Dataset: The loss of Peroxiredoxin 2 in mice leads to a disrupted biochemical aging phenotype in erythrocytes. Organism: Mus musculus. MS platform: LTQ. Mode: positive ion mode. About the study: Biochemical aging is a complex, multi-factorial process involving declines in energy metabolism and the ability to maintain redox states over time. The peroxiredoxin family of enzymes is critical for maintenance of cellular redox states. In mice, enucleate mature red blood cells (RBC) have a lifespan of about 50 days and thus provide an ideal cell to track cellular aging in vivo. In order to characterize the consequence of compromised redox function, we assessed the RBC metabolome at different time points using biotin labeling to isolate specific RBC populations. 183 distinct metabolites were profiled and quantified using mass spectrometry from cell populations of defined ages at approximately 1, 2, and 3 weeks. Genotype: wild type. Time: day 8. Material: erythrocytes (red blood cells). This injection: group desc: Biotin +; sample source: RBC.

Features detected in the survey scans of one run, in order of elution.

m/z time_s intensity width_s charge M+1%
833.2 298 1.6e4 5 - -
473.4 298 1.5e4 5 - -
544.2 298 1.3e4 8 - -
721.4 298 1.2e4 3 - -
482.3 298 1.1e4 4 - -
345.0 298 8.0e4 2 - -
352.3 298 4.3e4 2 - -
389.1 298 4.1e4 2 - -
328.5 298 3.6e4 3 - -
805.7 298 3.3e4 2 - -
350.3 298 2.8e4 2 - -
351.3 298 2.4e4 5 - -
364.2 298 1.4e4 5 - -
627.7 298 1.2e4 3 - -
485.2 298 1.2e4 4 - -
496.3 298 1.0e4 1 - -
363.2 298 1.0e4 6 - -
452.4 298 2.2e4 4 - -
113.2 298 1.5e4 6 - -
706.3 299 2.1e4 3 - -
414.2 299 1.2e4 4 - -
904.1 299 1.0e4 3 - -
576.3 300 3.0e4 3 1 53
521.2 300 1.0e4 5 - -
104.2 300 5.4e4 2 - -
433.2 300 5.3e4 3 - -
328.0 300 4.6e4 3 - -
524.2 300 3.7e4 2 1 47
505.4 300 3.7e4 3 - -
375.3 300 3.4e4 3 - -
303.3 300 3.3e4 3 - -
261.2 300 3.1e4 3 - -
836.2 300 2.7e4 2 - -
506.4 300 2.7e4 3 - -
500.3 300 2.6e4 3 - -
522.6 300 2.5e4 2 - -
461.4 300 2.4e4 4 - -
495.3 300 1.9e4 3 - -
537.9 300 1.7e4 4 - -
611.3 300 1.6e4 5 - -
